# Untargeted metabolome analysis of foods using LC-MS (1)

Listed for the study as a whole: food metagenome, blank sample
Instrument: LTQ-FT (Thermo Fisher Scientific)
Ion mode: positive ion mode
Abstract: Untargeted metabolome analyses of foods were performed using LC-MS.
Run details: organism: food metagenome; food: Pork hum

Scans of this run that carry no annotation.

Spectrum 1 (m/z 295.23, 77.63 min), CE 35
mz = 277.260,259.225,171.034
int = 1.00,0.09,0.04

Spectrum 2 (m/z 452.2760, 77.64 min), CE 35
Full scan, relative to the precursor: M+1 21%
mz = 434.284,391.210,311.366
int = 1.00,0.06,0.49

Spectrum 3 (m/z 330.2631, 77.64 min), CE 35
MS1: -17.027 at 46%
mz = 321.060,316.184,313.155,312.229,298.934,295.260,277.241,213.083,195.006,174.842
int = 0.08,0.10,0.18,0.56,0.13,1.00,0.18,0.81,0.25,0.06

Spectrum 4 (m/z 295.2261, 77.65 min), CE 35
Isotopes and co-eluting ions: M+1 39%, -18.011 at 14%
mz = 277.285,171.040
int = 1.00,0.04

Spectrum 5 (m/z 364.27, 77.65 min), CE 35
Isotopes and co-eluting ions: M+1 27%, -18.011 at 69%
mz = 354.903,347.046,346.134,343.767,319.960,318.192,300.682,279.129,177.037,167.157
int = 0.21,0.18,1.00,0.20,0.18,0.16,0.26,0.15,0.15,0.13

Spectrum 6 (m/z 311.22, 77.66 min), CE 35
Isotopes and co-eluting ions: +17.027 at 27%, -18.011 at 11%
mz = 293.246,281.239,275.245,257.251,252.855,193.217,185.092
int = 1.00,0.05,0.12,0.05,0.10,0.06,0.08

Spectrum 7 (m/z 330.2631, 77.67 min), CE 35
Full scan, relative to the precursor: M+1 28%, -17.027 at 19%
mz = 313.199,295.144,281.302,277.032,259.083,213.024,195.145,161.949
int = 0.13,1.00,0.09,0.16,0.04,0.71,0.26,0.07

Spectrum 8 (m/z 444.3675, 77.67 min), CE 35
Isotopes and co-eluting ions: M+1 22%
mz = 427.138,426.084,389.287,385.116,367.172,283.089,265.255,247.294,227.063,144.982
int = 0.44,1.00,0.30,0.27,1.00,0.48,0.62,0.43,0.20,0.46

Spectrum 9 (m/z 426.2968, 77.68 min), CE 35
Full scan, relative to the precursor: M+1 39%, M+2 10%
mz = 408.080,391.055,382.287,377.413,296.038,275.346,246.044,217.042,172.914,139.832
int = 1.00,0.31,0.22,0.26,0.43,0.53,0.76,0.89,0.31,0.24

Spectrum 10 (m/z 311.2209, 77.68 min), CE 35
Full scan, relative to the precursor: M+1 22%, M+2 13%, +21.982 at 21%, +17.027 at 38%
mz = 293.140,275.272,269.086,253.193,226.976,210.972,194.978
int = 1.00,0.15,0.05,0.17,0.05,0.05,0.04

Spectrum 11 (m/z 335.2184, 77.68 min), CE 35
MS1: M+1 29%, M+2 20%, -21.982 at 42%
mz = 317.247,307.290,299.197,284.863,265.221,251.054,247.216,234.966,225.131,221.059
int = 1.00,0.09,0.16,0.28,0.08,0.09,0.13,0.31,0.19,0.53

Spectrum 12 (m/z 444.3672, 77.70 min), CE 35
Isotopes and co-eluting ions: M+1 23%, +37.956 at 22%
mz = 427.164,426.304,409.420,385.234,367.252,311.251,296.974,283.286,265.151,247.094
int = 0.18,0.69,0.24,1.00,0.73,0.27,0.14,0.32,0.46,0.41

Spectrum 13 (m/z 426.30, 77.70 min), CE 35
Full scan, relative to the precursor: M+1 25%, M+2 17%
mz = 411.163,409.444,408.296,390.234,381.192,354.887,326.247,232.905,220.116,194.033
int = 0.82,0.44,1.00,0.93,0.75,0.58,0.26,0.38,0.39,0.26

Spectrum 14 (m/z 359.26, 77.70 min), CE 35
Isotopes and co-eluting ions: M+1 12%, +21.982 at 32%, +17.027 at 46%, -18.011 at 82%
mz = 341.225,265.176,251.188,247.129
int = 1.00,0.10,0.18,0.07

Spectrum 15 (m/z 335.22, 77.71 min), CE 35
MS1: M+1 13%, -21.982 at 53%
mz = 325.992,317.226,299.107,271.247,257.164,251.252,225.030,221.214,207.193,177.013
int = 0.29,1.00,0.07,0.05,0.06,0.16,0.09,0.10,0.19,0.05

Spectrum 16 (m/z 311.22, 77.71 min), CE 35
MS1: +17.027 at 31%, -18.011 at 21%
mz = 293.189,275.212,253.218,213.174
int = 1.00,0.09,0.18,0.04

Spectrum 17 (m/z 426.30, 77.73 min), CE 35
mz = 418.511,409.230,408.072,380.453,366.436,362.408,339.380,301.334,275.787,273.284
int = 0.07,0.16,1.00,0.09,0.07,0.14,0.08,0.10,0.12,0.12

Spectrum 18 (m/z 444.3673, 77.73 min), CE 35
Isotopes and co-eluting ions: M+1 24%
mz = 427.390,426.166,409.414,405.412,385.244,310.343,283.189,265.226,227.175,144.992
int = 0.28,0.52,0.14,0.24,0.42,0.19,0.37,0.69,0.27,1.00

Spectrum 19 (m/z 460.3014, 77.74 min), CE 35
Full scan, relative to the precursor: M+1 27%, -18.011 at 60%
mz = 451.942,442.345,414.829,399.346,396.913,389.790,294.783,277.315,193.107,168.809
int = 0.33,1.00,0.32,0.23,0.36,0.34,0.62,0.32,0.34,0.21

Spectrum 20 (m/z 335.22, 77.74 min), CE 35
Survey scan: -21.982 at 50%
mz = 317.172,303.363,299.374,297.126,235.153,225.175,210.104,207.089,201.189,90.928
int = 1.00,0.11,0.15,0.10,0.15,0.07,0.25,0.13,0.12,0.09

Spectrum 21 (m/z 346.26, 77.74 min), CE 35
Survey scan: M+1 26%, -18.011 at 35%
mz = 328.754,328.061,326.275,315.249,310.156,297.242,293.216,275.346,252.982,211.183
int = 0.34,1.00,0.36,0.56,0.42,0.53,0.47,0.49,0.25,0.25

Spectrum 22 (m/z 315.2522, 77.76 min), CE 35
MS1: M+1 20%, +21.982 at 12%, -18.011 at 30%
mz = 306.279,298.235,280.317,188.045
int = 0.06,1.00,0.39,0.05

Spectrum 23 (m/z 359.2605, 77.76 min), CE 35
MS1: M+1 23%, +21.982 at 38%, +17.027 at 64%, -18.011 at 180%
mz = 341.262,323.253,265.154,251.267
int = 1.00,0.05,0.09,0.15

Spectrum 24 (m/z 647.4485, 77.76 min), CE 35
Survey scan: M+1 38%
mz = 629.039,611.509,603.637,594.305,591.529,568.710,477.513,447.081,335.330,264.151
int = 0.68,0.76,1.00,0.14,0.80,0.59,0.08,0.37,0.08,0.62

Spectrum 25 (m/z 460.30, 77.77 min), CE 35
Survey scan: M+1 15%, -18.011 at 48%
mz = 446.103,443.692,442.997,441.922,425.159,423.449,306.747,289.157,216.055,148.076
int = 0.34,0.32,1.00,0.95,0.16,0.19,0.42,0.22,0.14,0.14

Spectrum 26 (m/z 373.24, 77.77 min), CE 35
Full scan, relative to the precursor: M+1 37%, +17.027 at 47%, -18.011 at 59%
mz = 355.082,337.254,317.039,299.253,281.300,279.302,263.241,235.218,197.202,148.986
int = 1.00,0.07,0.06,0.10,0.20,0.09,0.08,0.06,0.05,0.05

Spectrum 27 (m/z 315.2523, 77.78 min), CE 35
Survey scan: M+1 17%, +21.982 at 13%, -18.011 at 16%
mz = 298.170,280.192
int = 1.00,0.37

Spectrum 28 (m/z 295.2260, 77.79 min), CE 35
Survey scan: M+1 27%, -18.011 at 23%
mz = 279.261,261.190
int = 1.00,0.05

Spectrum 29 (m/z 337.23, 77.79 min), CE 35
mz = 309.351,301.162,291.198,279.238,269.213,251.282,243.076,233.239,207.246,181.182
int = 0.39,0.82,0.42,0.84,0.56,0.37,1.00,0.51,0.34,0.57

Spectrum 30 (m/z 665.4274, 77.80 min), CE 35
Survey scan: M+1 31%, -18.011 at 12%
mz = 647.322,632.374,565.098,555.352,520.198,497.803,353.169,351.155,267.213,223.156
int = 0.07,0.06,0.18,0.07,0.05,0.06,1.00,0.16,0.06,0.13

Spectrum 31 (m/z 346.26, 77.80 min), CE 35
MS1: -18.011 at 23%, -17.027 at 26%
mz = 315.229,310.957,310.176,300.351,297.252,295.192,293.080,279.236,275.041,197.190
int = 0.71,0.40,0.14,0.15,1.00,0.21,0.42,0.28,0.36,0.23

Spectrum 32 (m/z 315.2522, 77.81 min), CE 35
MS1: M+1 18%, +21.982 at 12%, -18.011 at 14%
mz = 297.240,279.210
int = 1.00,0.37

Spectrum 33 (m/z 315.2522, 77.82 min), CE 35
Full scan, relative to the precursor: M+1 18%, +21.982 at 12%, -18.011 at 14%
mz = 298.202,280.166,187.974
int = 1.00,0.44,0.05

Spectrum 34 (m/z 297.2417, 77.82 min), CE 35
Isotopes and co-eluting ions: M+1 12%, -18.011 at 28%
mz = 279.239,261.270
int = 1.00,0.05

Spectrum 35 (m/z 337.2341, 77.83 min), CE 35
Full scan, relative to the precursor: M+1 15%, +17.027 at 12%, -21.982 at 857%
mz = 319.299,308.861,296.016,294.340,281.135,279.297,278.238,268.959,261.106,207.244
int = 1.00,0.23,0.17,0.18,0.29,0.14,0.12,0.21,0.30,0.15

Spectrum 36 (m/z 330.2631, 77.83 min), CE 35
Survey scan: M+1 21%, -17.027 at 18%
mz = 315.258,296.953,283.290,276.039,255.949,245.137,228.203,219.983,136.848,136.123
int = 1.00,0.23,0.37,0.18,0.27,0.41,0.38,0.21,0.25,0.33

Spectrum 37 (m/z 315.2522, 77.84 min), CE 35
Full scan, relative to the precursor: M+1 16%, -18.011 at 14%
mz = 297.179,279.238
int = 1.00,0.45

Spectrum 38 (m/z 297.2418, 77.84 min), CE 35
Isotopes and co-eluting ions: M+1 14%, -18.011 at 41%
mz = 279.145
int = 1.00

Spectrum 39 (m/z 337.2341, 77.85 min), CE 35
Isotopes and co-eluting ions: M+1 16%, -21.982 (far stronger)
mz = 319.225,318.268,301.178,294.322,281.127,279.189,277.259,268.313,267.004,260.207
int = 1.00,0.60,0.21,0.21,0.33,0.36,0.20,0.32,0.29,0.59

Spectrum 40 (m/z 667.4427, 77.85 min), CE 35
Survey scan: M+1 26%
mz = 353.247,223.048
int = 1.00,0.08

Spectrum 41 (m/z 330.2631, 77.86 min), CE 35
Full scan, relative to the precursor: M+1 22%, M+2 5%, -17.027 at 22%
mz = 326.391,315.049,314.254,297.110,296.321,295.074,290.971,283.231,273.133,208.100
int = 0.31,1.00,0.91,0.25,0.16,0.42,0.22,0.13,0.13,0.15

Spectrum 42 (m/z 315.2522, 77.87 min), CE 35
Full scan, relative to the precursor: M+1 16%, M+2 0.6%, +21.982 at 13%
mz = 297.157,279.190,186.896
int = 1.00,0.39,0.05

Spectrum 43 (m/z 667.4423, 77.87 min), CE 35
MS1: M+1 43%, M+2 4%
mz = 353.277,223.150
int = 1.00,0.11

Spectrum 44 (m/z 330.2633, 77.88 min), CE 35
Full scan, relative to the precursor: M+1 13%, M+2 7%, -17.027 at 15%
mz = 315.067,197.665
int = 1.00,0.12

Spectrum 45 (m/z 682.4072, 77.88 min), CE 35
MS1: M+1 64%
mz = 664.373,582.344,581.034,538.654,537.998,370.255,369.240,368.231,367.260,239.981
int = 0.08,0.09,0.33,0.07,0.34,0.91,1.00,0.62,0.16,0.07

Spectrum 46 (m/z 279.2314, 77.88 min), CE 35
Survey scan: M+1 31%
mz = 261.201,243.251,233.094,223.177,209.093,165.026,148.981,137.067,133.057,109.049
int = 1.00,0.38,0.10,0.18,0.21,0.09,0.14,0.17,0.10,0.09

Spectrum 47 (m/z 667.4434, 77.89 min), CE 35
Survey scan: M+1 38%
mz = 649.588,353.236,223.085
int = 0.04,1.00,0.07

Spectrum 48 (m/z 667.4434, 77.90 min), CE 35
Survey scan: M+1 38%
mz = 354.348,353.297,223.163
int = 0.25,1.00,0.10

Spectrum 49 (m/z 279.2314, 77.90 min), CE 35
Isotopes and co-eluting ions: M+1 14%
mz = 261.289,243.205,223.121,209.126,204.944,165.008,163.095,151.054,149.046,137.001
int = 1.00,0.32,0.14,0.17,0.11,0.15,0.14,0.14,0.10,0.11

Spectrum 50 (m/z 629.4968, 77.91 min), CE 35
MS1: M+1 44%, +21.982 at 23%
mz = 611.385,602.752,596.273,569.863,555.397,445.973,415.261,371.224,355.242,315.250
int = 1.00,0.49,0.29,0.39,0.54,0.23,0.30,0.31,0.23,0.23

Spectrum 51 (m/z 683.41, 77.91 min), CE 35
mz = 582.221,581.137,539.261,538.108,371.213,370.208,369.237,368.188,351.254
int = 0.06,0.07,0.06,0.11,0.12,0.20,1.00,0.14,0.07

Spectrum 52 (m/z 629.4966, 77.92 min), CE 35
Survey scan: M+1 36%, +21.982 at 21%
mz = 611.565,597.147,593.725,545.499,541.389,531.303,505.284,461.240,369.297,317.154
int = 0.42,1.00,0.25,0.42,0.26,0.23,0.39,0.37,0.29,0.20

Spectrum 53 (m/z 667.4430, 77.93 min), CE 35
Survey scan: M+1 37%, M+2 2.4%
mz = 354.251,353.226,223.153
int = 0.44,1.00,0.10

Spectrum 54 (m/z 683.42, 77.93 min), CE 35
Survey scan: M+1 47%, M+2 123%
mz = 538.359,371.245,370.252,369.245,368.293,351.255,239.167
int = 0.04,0.07,0.11,1.00,0.13,0.05,0.06

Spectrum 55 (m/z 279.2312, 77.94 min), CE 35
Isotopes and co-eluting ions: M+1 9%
mz = 261.280,243.207,223.085,209.154,195.014,165.035,163.119,151.074,137.033,94.959
int = 1.00,0.38,0.12,0.29,0.11,0.16,0.13,0.13,0.15,0.10

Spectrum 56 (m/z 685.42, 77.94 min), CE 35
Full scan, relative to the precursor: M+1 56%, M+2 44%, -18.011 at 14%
mz = 371.284,370.205,369.226
int = 1.00,0.28,0.17

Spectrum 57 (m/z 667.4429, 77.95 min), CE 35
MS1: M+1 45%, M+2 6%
mz = 354.225,353.262,223.081
int = 0.35,1.00,0.12

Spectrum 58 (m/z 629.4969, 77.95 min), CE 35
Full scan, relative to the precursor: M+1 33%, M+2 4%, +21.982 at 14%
mz = 612.355,611.358,593.630,586.195,576.472,569.860,465.565,419.492,373.343,279.982
int = 0.23,1.00,0.29,0.36,0.21,0.21,0.50,0.45,0.47,0.19

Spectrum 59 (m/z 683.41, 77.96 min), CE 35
mz = 581.146,538.167,370.196,369.246,368.246,351.304,239.128
int = 0.08,0.07,0.13,1.00,0.11,0.08,0.05

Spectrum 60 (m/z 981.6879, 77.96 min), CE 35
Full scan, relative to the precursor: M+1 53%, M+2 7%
mz = 962.873,935.279,869.344,831.194,749.306,727.613,689.582,667.749,571.053
int = 1.00,0.51,0.72,0.33,0.90,0.25,0.84,0.16,0.54

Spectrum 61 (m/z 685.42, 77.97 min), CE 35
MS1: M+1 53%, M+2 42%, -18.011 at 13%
mz = 371.335,370.430,369.186
int = 1.00,0.23,0.30

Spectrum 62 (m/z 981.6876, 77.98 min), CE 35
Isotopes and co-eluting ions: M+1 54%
mz = 963.761,928.501,823.199,449.868
int = 1.00,0.38,0.33,0.08

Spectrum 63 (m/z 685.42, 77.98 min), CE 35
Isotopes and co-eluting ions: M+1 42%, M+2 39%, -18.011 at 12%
mz = 371.235,370.250,369.256
int = 1.00,0.37,0.33

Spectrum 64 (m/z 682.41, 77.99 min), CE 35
mz = 664.336,581.038,552.024,538.227,537.609,370.139,369.247,368.226,367.268,240.195
int = 0.06,0.41,0.06,0.38,0.09,0.74,1.00,0.58,0.37,0.07

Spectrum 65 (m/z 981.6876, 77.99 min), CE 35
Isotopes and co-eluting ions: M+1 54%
mz = 963.801,946.480,892.448,884.219,799.941,742.668,736.643,670.501,668.486,562.255
int = 1.00,0.81,0.12,0.10,0.12,0.08,0.10,0.65,0.59,0.13

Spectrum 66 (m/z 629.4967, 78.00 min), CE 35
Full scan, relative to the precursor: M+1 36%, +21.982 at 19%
mz = 620.778,612.916,612.310,584.026,569.782,527.333,446.116
int = 0.65,0.34,1.00,0.52,0.29,0.42,0.07

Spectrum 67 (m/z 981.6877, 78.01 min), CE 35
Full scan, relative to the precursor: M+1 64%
mz = 966.689,949.946,836.636,523.087
int = 0.44,1.00,0.30,0.45

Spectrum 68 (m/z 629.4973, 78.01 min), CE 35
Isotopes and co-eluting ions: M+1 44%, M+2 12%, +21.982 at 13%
mz = 612.648,537.416,524.975,517.476,502.511,461.479,447.013,440.118,422.459,347.272
int = 1.00,0.45,0.29,0.59,0.27,0.49,0.43,0.21,0.56,0.89

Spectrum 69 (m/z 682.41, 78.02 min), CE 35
mz = 582.146,581.139,552.009,538.105,370.211,369.217,368.203,367.296,352.122,239.990
int = 0.14,0.36,0.09,0.54,0.76,1.00,0.55,0.42,0.11,0.09

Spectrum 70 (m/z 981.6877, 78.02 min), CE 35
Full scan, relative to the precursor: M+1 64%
mz = 965.079,946.556,864.540,726.561,668.276
int = 0.57,0.84,0.31,1.00,0.64

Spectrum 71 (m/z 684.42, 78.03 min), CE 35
mz = 371.273,370.200,369.198,239.121
int = 0.05,0.28,1.00,0.05

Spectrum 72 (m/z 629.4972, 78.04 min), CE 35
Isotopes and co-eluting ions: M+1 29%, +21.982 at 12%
mz = 612.478,595.210,585.511,500.380
int = 0.87,0.68,0.34,1.00

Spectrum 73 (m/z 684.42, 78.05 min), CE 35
mz = 370.198,369.218,351.268,239.110
int = 0.34,1.00,0.05,0.06

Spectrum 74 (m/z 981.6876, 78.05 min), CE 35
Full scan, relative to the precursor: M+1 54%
mz = 976.970,963.974,920.699,843.076,828.506,770.874,769.490,704.463,630.447,550.470
int = 0.53,0.49,0.31,0.35,0.35,0.32,0.30,0.20,1.00,0.33

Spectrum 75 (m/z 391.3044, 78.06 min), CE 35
mz = 373.338,360.410,321.030,305.144,278.949,278.153,267.257,203.013,166.961,148.923
int = 0.39,0.16,0.20,0.94,0.23,0.17,0.31,0.13,0.49,1.00

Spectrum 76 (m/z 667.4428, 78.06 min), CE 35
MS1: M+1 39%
mz = 355.309,354.225,353.267,224.102,223.091
int = 0.25,1.00,0.75,0.07,0.13

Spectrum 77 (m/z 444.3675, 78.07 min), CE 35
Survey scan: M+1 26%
mz = 412.839,385.192,367.177,283.156,269.136,265.289,247.213,167.088,153.049,145.028
int = 0.15,0.61,0.74,0.58,0.25,1.00,0.39,0.18,0.21,0.63

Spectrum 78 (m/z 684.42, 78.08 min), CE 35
mz = 371.251,370.282,369.224,368.193,351.235,239.082
int = 0.07,0.32,1.00,0.05,0.06,0.05

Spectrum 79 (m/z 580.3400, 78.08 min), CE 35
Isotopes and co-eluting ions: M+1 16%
mz = 505.579,467.682,451.193,348.396,331.155,308.141,273.258,232.948,223.196,178.852
int = 0.19,0.19,1.00,0.32,0.13,0.51,0.22,0.24,0.10,0.25

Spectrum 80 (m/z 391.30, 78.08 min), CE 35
mz = 373.341,359.406,355.387,342.269,333.154,321.347,305.234,279.106,166.919,148.997
int = 0.84,0.17,0.16,0.31,0.08,0.16,0.44,1.00,0.51,0.67

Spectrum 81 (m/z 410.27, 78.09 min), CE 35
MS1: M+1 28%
mz = 392.382,364.290
int = 1.00,0.20

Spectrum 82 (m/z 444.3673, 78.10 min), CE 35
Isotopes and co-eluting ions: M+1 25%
mz = 409.295,385.342,367.299,325.132,297.232,283.213,269.264,265.318,247.282,144.905
int = 0.32,0.69,1.00,0.30,0.33,0.47,0.45,0.51,0.50,0.57

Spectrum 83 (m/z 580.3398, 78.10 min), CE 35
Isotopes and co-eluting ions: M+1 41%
mz = 562.451,561.474,505.454,451.302,434.218,348.370,308.140,273.164,233.065,178.981
int = 0.09,0.11,0.20,0.89,0.15,0.26,1.00,0.13,0.13,0.67

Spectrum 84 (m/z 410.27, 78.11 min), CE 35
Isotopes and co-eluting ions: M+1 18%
mz = 392.324,364.189
int = 1.00,0.18

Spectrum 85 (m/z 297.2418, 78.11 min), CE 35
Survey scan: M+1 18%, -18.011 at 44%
mz = 279.791,262.308
int = 1.00,0.12

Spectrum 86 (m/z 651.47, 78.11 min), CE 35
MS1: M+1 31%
mz = 355.258,337.272,207.205
int = 0.04,1.00,0.04

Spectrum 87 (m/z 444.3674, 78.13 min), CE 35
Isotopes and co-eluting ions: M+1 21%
mz = 385.129,367.333,297.230,283.023,268.930,265.265,255.156,172.169,145.057,144.089
int = 1.00,0.30,0.20,0.39,0.19,0.96,0.20,0.17,0.26,0.35

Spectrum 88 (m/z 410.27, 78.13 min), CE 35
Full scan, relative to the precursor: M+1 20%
mz = 392.279,364.270,256.275
int = 1.00,0.15,0.29

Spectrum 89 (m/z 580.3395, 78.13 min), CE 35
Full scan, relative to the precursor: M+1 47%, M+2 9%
mz = 562.489,505.401,451.207,434.397,348.257,331.342,308.211,305.211,273.225,178.983
int = 0.28,0.28,1.00,0.21,0.18,0.20,1.00,0.13,0.26,0.55

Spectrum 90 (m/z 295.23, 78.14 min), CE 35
mz = 277.204,259.264
int = 1.00,0.05

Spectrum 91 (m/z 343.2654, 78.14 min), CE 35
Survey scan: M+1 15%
mz = 325.320
int = 1.00

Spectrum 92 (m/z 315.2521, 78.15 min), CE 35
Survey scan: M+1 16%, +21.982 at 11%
mz = 298.199,297.176,280.293,187.064
int = 1.00,0.05,0.47,0.06

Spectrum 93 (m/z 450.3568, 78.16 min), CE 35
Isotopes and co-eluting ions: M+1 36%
mz = 432.348,391.424,349.336,337.329,335.091,321.203,307.285,293.348,271.278,187.200
int = 0.37,1.00,0.20,0.93,0.20,0.25,0.55,0.53,0.55,0.35

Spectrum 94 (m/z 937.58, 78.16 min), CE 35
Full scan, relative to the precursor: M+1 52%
mz = 754.607,660.518,305.173
int = 0.18,1.00,0.43

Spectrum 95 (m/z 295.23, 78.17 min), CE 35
mz = 277.234,259.232
int = 1.00,0.08

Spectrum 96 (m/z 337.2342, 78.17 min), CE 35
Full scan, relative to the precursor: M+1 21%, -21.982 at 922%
mz = 329.749,324.071,321.243,320.334,296.272,295.363,281.339,207.051,188.089,153.021
int = 0.13,0.15,0.18,1.00,0.09,0.19,0.13,0.08,0.10,0.09

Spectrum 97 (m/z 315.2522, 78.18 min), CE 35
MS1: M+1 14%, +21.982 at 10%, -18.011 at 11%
mz = 298.183,280.273
int = 1.00,0.48

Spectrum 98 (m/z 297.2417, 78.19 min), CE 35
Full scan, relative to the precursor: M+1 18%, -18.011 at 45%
mz = 279.279,261.215
int = 1.00,0.05

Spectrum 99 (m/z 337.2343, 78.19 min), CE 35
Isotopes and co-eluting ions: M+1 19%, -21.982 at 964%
mz = 319.770,319.066,292.138,291.219,277.218,267.233,260.987,250.912,207.163,153.015
int = 0.29,1.00,0.25,0.16,0.45,0.24,0.15,0.33,0.25,0.28

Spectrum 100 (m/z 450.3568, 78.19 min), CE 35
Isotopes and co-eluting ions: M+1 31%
mz = 420.116,419.253,391.327,337.357,335.247,307.225,293.198,289.168,271.210,187.233
int = 0.63,0.40,0.42,0.40,1.00,0.90,0.87,0.40,0.41,0.60
